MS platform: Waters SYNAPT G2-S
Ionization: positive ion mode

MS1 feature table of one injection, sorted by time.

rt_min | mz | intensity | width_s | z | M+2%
36.46 | 84.960 | 4.5e2 | 3 | - | -
36.54 | 149.023 | 5.6e2 | 3 | - | -
36.55 | 84.960 | 4.5e2 | 4 | - | -
36.55 | 194.116 | 4.5e2 | 3 | - | -
36.59 | 84.960 | 4.1e2 | 6 | - | -
36.62 | 149.023 | 6.1e2 | 6 | - | -
36.64 | 163.039 | 5.8e2 | 1 | - | -
36.66 | 279.094 | 4.4e2 | 4 | - | -
36.67 | 171.148 | 3.7e2 | 3 | 1 | -
36.67 | 235.169 | 4.9e2 | 3 | - | -
36.74 | 198.939 | 3.2e2 | 1 | - | -
36.81 | 163.039 | 5.6e2 | 7 | - | -
36.83 | 149.023 | 5.7e2 | 1 | - | -
36.86 | 84.960 | 4.7e2 | 4 | - | -
36.86 | 198.939 | 3.6e2 | 6 | - | -
36.88 | 214.919 | 3.4e2 | 1 | - | -
36.93 | 171.149 | 3.6e2 | 3 | - | -
36.96 | 279.091 | 3.4e2 | 2 | - | -
36.99 | 235.168 | 3.2e2 | 2 | - | -
37.02 | 171.151 | 3.2e2 | 1 | - | -
37.04 | 149.024 | 8.3e2 | 2 | - | -
37.04 | 194.119 | 3.3e2 | 1 | - | -
37.06 | 163.039 | 4.6e2 | 3 | - | -
37.06 | 101.008 | 4.2e2 | 1 | - | -
37.14 | 171.149 | 3.8e2 | 3 | 1 | -
37.16 | 198.941 | 3.6e2 | 1 | - | -
37.17 | 279.092 | 3.5e2 | 7 | - | -
37.20 | 235.168 | 3.8e2 | 1 | - | -
37.21 | 84.960 | 3.9e2 | 3 | - | -
37.22 | 163.038 | 5.5e2 | 3 | - | -
37.24 | 198.940 | 3.3e2 | 2 | - | -
37.26 | 84.960 | 4.0e2 | 2 | - | -
37.27 | 235.172 | 3.1e2 | 3 | - | -
37.28 | 279.092 | 3.3e2 | 5 | - | -
37.29 | 84.960 | 4.1e2 | 1 | - | -
37.31 | 171.149 | 4.1e2 | 6 | - | -
37.33 | 198.939 | 4.0e2 | 2 | - | -
37.40 | 279.091 | 3.5e2 | 2 | - | -
37.43 | 171.148 | 3.8e2 | 3 | - | -
37.45 | 84.960 | 4.4e2 | 5 | - | -
37.52 | 163.039 | 4.2e2 | 4 | - | -
37.52 | 101.008 | 3.3e2 | 1 | - | -
37.69 | 279.093 | 3.7e2 | 4 | 1 | -
37.72 | 279.090 | 3.3e2 | 2 | - | -
37.74 | 182.963 | 3.4e2 | 1 | - | -
37.76 | 163.040 | 3.7e2 | 2 | 1 | -
37.78 | 279.093 | 4.5e2 | 6 | - | -
37.81 | 171.149 | 3.3e2 | 5 | - | -
37.82 | 198.938 | 3.5e2 | 4 | - | -
37.85 | 171.149 | 3.5e2 | 1 | - | -
37.86 | 84.959 | 5.0e2 | 3 | - | -
37.87 | 163.039 | 5.7e2 | 3 | 1 | -
37.91 | 171.148 | 3.3e2 | 3 | - | -
37.96 | 198.939 | 3.6e2 | 1 | - | -
38.00 | 235.169 | 3.7e2 | 4 | - | -
38.02 | 171.151 | 3.8e2 | 4 | - | -
38.03 | 279.093 | 4.4e2 | 4 | - | -
38.06 | 163.038 | 6.2e2 | 1 | - | -
38.06 | 198.940 | 4.6e2 | 1 | - | -
38.07 | 101.008 | 3.5e2 | 4 | - | -
38.07 | 84.960 | 5.5e2 | 1 | - | -
38.09 | 279.091 | 3.3e2 | 2 | - | -
38.10 | 235.169 | 3.9e2 | 2 | - | -
38.12 | 163.041 | 5.7e2 | 2 | - | -
38.12 | 149.026 | 4.3e2 | 1 | - | -
38.14 | 279.091 | 3.2e2 | 2 | - | -
38.18 | 279.093 | 3.7e2 | 4 | - | -
38.23 | 171.149 | 4.6e2 | 6 | - | -
38.23 | 84.960 | 5.0e2 | 4 | - | -
38.27 | 101.008 | 4.4e2 | 1 | - | -
38.29 | 198.940 | 3.1e2 | 4 | - | -
38.35 | 163.039 | 4.8e2 | 2 | - | -
38.43 | 279.093 | 4.1e2 | 8 | - | -
38.43 | 198.940 | 3.2e2 | 2 | - | -
38.44 | 149.024 | 6.3e2 | 3 | - | -
38.45 | 84.960 | 3.8e2 | 4 | - | -
38.47 | 214.917 | 3.6e2 | 1 | - | -
38.51 | 198.942 | 3.6e2 | 1 | - | -
38.53 | 279.090 | 3.5e2 | 2 | - | -
38.54 | 198.939 | 3.2e2 | 1 | - | -
38.54 | 194.118 | 3.2e2 | 1 | - | -
38.56 | 279.092 | 4.4e2 | 4 | - | -
38.65 | 198.941 | 3.3e2 | 5 | - | -
38.66 | 101.008 | 3.4e2 | 1 | - | -
38.70 | 149.021 | 3.4e2 | 2 | - | -
38.71 | 163.039 | 4.7e2 | 5 | - | -
38.72 | 235.168 | 3.8e2 | 3 | - | -
38.82 | 214.918 | 4.3e2 | 1 | - | -
38.82 | 235.167 | 3.3e2 | 4 | - | -
38.83 | 279.092 | 4.2e2 | 3 | - | -
38.87 | 198.940 | 3.9e2 | 2 | - | -
38.94 | 279.093 | 4.6e2 | 3 | - | -
39.01 | 171.149 | 4.3e2 | 1 | - | -
39.01 | 84.960 | 3.9e2 | 3 | - | -
39.10 | 84.960 | 5.3e2 | 7 | - | -
39.11 | 194.117 | 3.1e2 | 8 | - | -
39.13 | 279.095 | 3.9e2 | 2 | - | -
39.15 | 84.960 | 3.9e2 | 2 | - | -
39.17 | 198.940 | 5.1e2 | 1 | - | -
39.18 | 171.149 | 4.4e2 | 3 | - | -
